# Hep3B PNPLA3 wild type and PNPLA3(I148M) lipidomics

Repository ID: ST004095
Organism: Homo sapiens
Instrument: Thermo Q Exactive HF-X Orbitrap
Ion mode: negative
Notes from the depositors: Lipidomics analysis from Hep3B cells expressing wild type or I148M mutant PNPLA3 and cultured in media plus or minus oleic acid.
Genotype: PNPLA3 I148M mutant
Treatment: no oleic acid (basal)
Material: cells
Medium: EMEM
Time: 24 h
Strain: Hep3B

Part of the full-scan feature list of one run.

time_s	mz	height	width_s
959	831.208	4.2e4	13
960	894.660	1.3e5	21
960	1103.610	7.4e4	15
960	825.630	6.1e4	13
960	1097.859	6.1e4	8
960	539.505	5.8e4	109
960	829.590	4.7e4	35
961	884.693	1.5e5	17
961	874.631	1.5e5	8
961	961.619	1.3e5	18
961	1035.623	1.3e5	21
961	863.646	5.2e4	27
961	650.517	5.0e4	37
961	917.695	4.6e4	9
962	967.635	3.2e5	15
962	869.646	9.9e4	17
962	915.626	6.0e4	28
962	780.592	5.7e4	6
962	1618.317	4.9e4	7
962	832.092	4.1e4	14
963	708.577	1.2e5	6
963	640.589	1.1e5	10
963	918.622	1.1e5	11
963	928.626	8.8e4	24
963	945.639	6.1e4	16
963	1104.612	4.9e4	14
963	889.618	4.4e4	10
963	831.224	4.3e4	10
963	1171.597	4.0e4	26
964	778.616	2.0e5	5
964	710.627	1.5e5	5
964	835.672	6.4e4	17
964	783.614	4.2e4	38
965	902.656	4.5e4	16
966	831.732	7.1e4	12
966	786.601	4.9e4	4
966	1055.732	3.9e4	16
967	883.691	1.8e5	20
967	831.695	1.1e5	5
967	919.626	5.9e4	15
967	742.575	4.0e4	19
968	632.598	1.8e5	5
968	862.645	1.4e5	30
968	811.582	1.3e5	35
968	760.607	9.8e4	6
968	773.643	8.8e4	20
968	902.610	6.1e4	17
968	795.589	6.0e4	49
968	1373.841	5.6e4	4
968	1520.849	4.6e4	6
968	916.631	4.5e4	5
968	530.310	3.9e4	33
968	668.576	2.0e5	6
968	695.595	2.0e5	6
968	1337.866	1.6e5	11
968	692.619	8.2e4	6
968	1060.750	5.4e4	4
968	826.631	5.0e4	14
968	582.530	4.8e4	18
968	1056.736	4.7e4	7
968	1192.793	3.8e4	4
969	792.584	1.8e5	6
969	1096.856	1.7e5	35
969	1004.725	1.5e5	8
969	657.475	1.1e5	76
969	407.169	1.0e5	25
969	710.651	6.0e4	12
969	1075.884	5.7e4	21
969	1339.873	5.4e4	9
969	904.656	4.9e4	4
969	675.441	4.6e4	10
969	741.569	4.4e4	13
969	595.325	4.3e4	39
969	829.644	4.1e4	5
970	776.602	2.9e5	6
970	708.615	1.8e5	6
970	958.576	9.4e4	7
970	662.610	8.9e4	5
970	214.459	8.4e4	12
970	836.629	8.3e4	21
970	1519.843	6.7e4	5
970	929.629	5.5e4	26
970	1026.564	4.4e4	7
971	890.589	3.5e5	6
971	808.667	1.7e5	6
971	1264.775	1.5e5	6
971	936.671	1.3e5	21
971	1150.782	1.1e5	5
971	845.649	5.2e4	6
971	990.647	4.7e4	5
972	1332.763	5.3e4	4
973	1206.810	2.9e5	6
973	1338.869	1.2e5	11
973	812.662	4.8e4	5
973	1141.844	4.6e4	4
973	861.595	4.4e4	33
974	752.603	1.1e5	6
974	778.639	8.5e4	11
974	684.615	7.4e4	5
974	850.624	5.6e4	8
975	764.603	2.9e5	7
976	696.615	1.5e5	7
976	792.616	4.0e4	21
977	1307.857	7.5e4	6
977	242.994	5.3e4	17
977	838.634	4.4e4	22
977	1055.621	8.5e4	14
977	799.665	7.0e4	15
977	1191.595	4.0e4	13
978	1061.638	1.5e5	13
978	640.590	6.7e4	6
978	708.577	6.4e4	5
978	941.638	5.4e4	13
978	848.651	4.9e4	16
978	297.243	4.2e4	16
978	757.647	4.2e4	46
979	993.651	2.9e5	15
979	868.689	1.8e5	6
979	987.634	1.2e5	14
979	1123.608	5.8e4	12
979	874.664	5.6e4	12
980	704.620	3.7e5	5
980	772.607	2.8e5	4
980	642.560	1.1e5	8
980	830.675	1.1e5	4
980	971.655	5.4e4	18
980	1197.612	4.5e4	15
981	800.610	8.4e4	8
981	894.621	8.2e4	11
981	606.583	8.0e4	7
981	1670.351	5.2e4	8
981	846.616	4.9e4	21
982	710.626	1.2e5	5
982	778.617	1.1e5	4
982	847.648	8.2e4	13
982	928.677	6.8e4	12
982	943.711	4.5e4	9
982	1056.625	4.0e4	13
982	685.619	3.9e4	12
983	752.602	9.2e4	7
983	1129.625	6.9e4	15
983	1063.646	4.2e4	14
983	779.564	4.1e4	14
984	844.607	2.4e5	37
984	666.605	6.6e4	9
984	734.593	5.5e4	15
984	634.578	5.1e4	5
984	1051.827	1.2e5	7
984	1102.723	5.1e4	6
984	1009.624	4.0e4	15
985	983.840	1.5e5	7
985	988.731	7.1e4	8
986	1221.820	1.3e5	6
986	850.632	8.7e4	8
986	1175.817	3.9e4	5
987	812.619	9.2e4	9
987	629.443	6.1e4	55
988	1134.786	3.0e5	5
988	830.607	2.3e5	6
988	1316.767	2.1e5	5
988	1170.765	1.4e5	5
988	1384.757	8.6e4	5
988	1264.752	6.9e4	5
988	1197.786	6.5e4	7
988	1310.750	6.3e4	4
988	750.587	5.2e4	4
988	1452.740	4.5e4	5
988	1238.751	4.5e4	4
988	552.544	4.2e4	27
988	1333.744	4.1e4	4
989	243.160	3.9e4	31
990	760.608	3.1e5	5
990	682.594	4.1e4	4
991	214.459	5.6e4	11
991	482.336	3.8e4	10
992	939.680	5.3e4	16
992	753.532	4.5e4	7
992	978.646	3.9e4	6
992	874.700	3.9e5	6
992	668.577	1.6e5	6
992	632.599	1.5e5	5
992	796.667	1.4e5	7
992	695.595	8.7e4	5
992	685.544	7.1e4	5
992	942.687	5.5e4	4
992	828.693	4.9e4	5
992	249.031	4.0e4	9
993	898.699	1.6e5	5
993	835.682	6.0e4	16
994	1291.861	5.9e4	8
994	792.581	5.2e4	6
994	248.945	4.6e4	13
995	1165.767	8.2e4	11
996	730.577	1.0e5	7
996	776.603	7.9e4	5
996	708.615	7.2e4	5
996	662.610	4.0e4	4
997	824.618	2.9e5	7
998	840.622	4.3e4	7
1000	624.594	2.0e5	5
1000	1397.885	5.9e4	5
1001	786.601	1.3e5	12
1001	895.664	6.7e4	15
1001	245.983	4.0e4	17
1001	699.497	3.8e4	8
1001	848.617	2.8e5	6
1001	728.641	2.4e5	5
1001	796.629	2.0e5	6
1001	666.604	2.0e5	6
1001	734.592	1.2e5	6
1001	718.615	5.0e4	6
1001	874.655	4.9e4	12
1001	858.627	4.4e4	21
1002	744.613	3.9e5	5
1002	778.658	1.7e5	5
1002	239.129	5.2e4	16
1002	687.340	5.1e4	5
1002	372.902	4.4e4	36
1002	302.833	3.9e4	7
1003	1086.729	1.3e5	5
1003	654.605	1.2e5	6
1003	722.592	1.1e5	5
1003	972.737	9.4e4	6
1003	876.649	5.0e4	7
1003	269.212	4.5e4	5
1003	302.829	4.0e4	10
1004	982.654	1.0e5	15
1004	552.545	5.1e4	22
1004	582.881	4.9e4	19
1005	645.447	4.0e4	18
1006	785.653	1.8e5	17
1006	862.656	1.2e5	5
1006	1125.849	7.0e4	6
1006	1001.842	6.4e4	5
1006	1050.641	5.7e4	11
1006	896.635	5.5e4	4
1006	742.631	5.2e4	11
1006	868.688	5.1e4	4
1006	874.595	4.6e4	5
1006	904.604	4.3e4	4
1007	826.678	3.8e5	5
1007	940.671	3.6e5	5
1007	981.650	1.4e5	16
1007	991.903	1.1e5	6
1007	1059.891	1.1e5	6
1007	736.585	8.2e4	64
1007	719.587	7.6e4	18
1007	732.592	6.9e4	10
1007	1008.659	5.3e4	7
1007	815.563	4.4e4	19
1007	275.076	4.0e4	19
1008	758.607	1.6e5	8
1008	723.594	7.3e4	8
1008	778.639	6.3e4	19
1009	1049.638	8.4e4	16
1009	840.622	4.0e4	5
1009	531.409	3.9e4	17
1010	1182.810	1.2e5	4
1011	950.691	9.4e4	5
1011	764.588	4.0e4	4
1012	900.652	6.6e4	5
1012	640.581	5.2e4	4
1012	897.682	4.3e4	17
1012	248.973	2.1e5	29
1012	241.996	1.2e5	30
1013	809.639	9.2e4	7
1013	741.652	8.6e4	7
1013	810.642	7.7e4	8
1013	752.642	7.2e4	4
1013	1117.624	4.6e4	15
1013	595.567	4.3e4	9
1013	650.868	3.9e4	5
1014	718.636	3.6e5	6
1014	786.625	2.8e5	6
1014	708.609	4.5e4	8
1015	348.954	4.8e4	28
1015	1059.756	4.0e4	10
1016	824.618	1.1e5	7
1016	795.589	4.0e4	18
1017	1083.763	1.5e5	11
1017	843.593	1.4e5	32
1017	796.630	5.3e4	10
1017	314.112	5.2e4	41
1017	728.642	4.9e4	6
1017	764.608	4.7e4	9
1018	1057.748	1.5e5	10
1018	300.096	1.3e5	107
1018	368.961	7.8e4	45
1019	748.608	3.7e5	6
1019	680.620	3.3e5	6
1019	1194.809	1.5e5	8
1019	294.951	1.1e5	50
1019	706.636	6.3e4	6
1019	894.620	4.5e4	6
1020	774.624	6.1e4	4
1021	737.603	7.3e4	4
1021	274.977	6.4e4	28
1022	520.910	1.4e5	28
1023	861.594	7.1e4	25
1023	812.584	4.0e4	7
1024	873.678	3.8e5	5
1024	970.667	2.1e5	5
1024	986.646	8.0e4	5
1024	920.675	7.0e4	19
1024	992.663	3.4e5	5
1024	1060.650	9.6e4	5
1024	230.931	7.4e4	31
1024	288.936	7.1e4	15
1024	941.656	5.4e4	4
1024	840.622	5.2e4	11
1024	359.071	4.9e4	40
1025	212.910	2.9e5	47
1025	766.618	2.5e5	6
1025	325.184	1.6e5	366
1025	771.640	9.1e4	7
1025	588.898	6.6e4	25
1025	511.474	5.3e4	17
1026	698.631	2.3e5	5
1026	887.713	1.6e5	18
1026	778.657	1.6e5	4
1026	214.461	1.4e5	9
1026	297.153	1.1e5	24
1026	1411.903	1.1e5	8
1026	1096.857	1.0e5	62
1026	692.285	8.5e4	5
1026	202.939	8.0e4	41
1026	697.960	7.0e4	4
1026	514.893	6.5e4	28
1026	954.698	6.1e4	9
1026	936.671	5.6e4	17
1026	816.609	4.8e4	10
1026	297.162	4.3e4	11
1026	213.911	4.3e4	47
1026	594.591	4.2e4	9
1026	430.928	3.8e4	12
1027	1340.239	1.2e5	3
1027	244.900	1.0e5	26
1027	207.088	6.3e4	6
1027	206.942	5.7e4	16
1027	302.830	5.0e4	6
1027	687.340	4.8e4	4
1027	221.154	4.7e4	11
1027	217.112	4.3e4	13
1027	921.679	4.1e4	23
1028	846.682	3.8e5	10
1028	868.605	9.4e4	10
1028	778.612	7.4e4	5
1028	229.905	5.2e4	10
1028	535.509	4.3e4	11
1029	802.625	1.5e5	6
1029	1009.747	8.9e4	17
1029	953.694	8.5e4	15
1029	736.584	6.2e4	8
1030	1224.820	5.9e4	5
1030	720.590	4.6e4	35
1030	385.938	4.2e4	5
1031	983.732	9.4e4	12
1031	348.954	4.6e4	9
1033	763.604	8.9e4	7
1033	1017.837	4.1e4	8
1033	696.608	8.3e4	5
1033	723.626	6.1e4	5
1033	891.670	5.2e4	22
1034	668.620	3.3e5	6
1034	736.611	2.7e5	6
1034	781.607	9.5e4	14
1034	690.640	5.2e4	5
1034	297.059	4.1e4	94
1035	888.670	3.1e5	28
1035	713.538	5.8e4	43
1036	914.686	2.2e5	17
1036	820.645	1.4e5	19
1036	872.638	8.7e4	13
1036	1035.763	4.4e4	13
1037	918.619	2.3e5	6
1037	1199.629	8.9e4	17
1037	1058.642	6.9e4	19
1037	986.606	6.7e4	5
1037	710.650	6.2e4	30
1037	782.610	4.9e4	32
1037	1007.896	4.4e4	27
1037	975.673	4.3e4	5
1038	1674.381	1.0e5	10
1038	859.769	1.0e5	12
1038	944.661	6.0e4	19
1038	1193.610	5.8e4	15
1038	1267.615	5.1e4	20
1039	915.689	1.5e5	15
1039	695.638	8.6e4	6
1039	1125.623	8.2e4	14
1039	1041.659	7.9e4	10
1039	778.637	7.4e4	12
1039	821.649	6.6e4	20
1039	1011.640	6.1e4	14
1039	582.531	4.4e4	20
1039	831.597	4.1e4	11
1040	996.670	3.0e5	15
1040	523.510	1.9e5	140
1040	890.669	1.2e5	21
1040	685.505	9.3e4	18
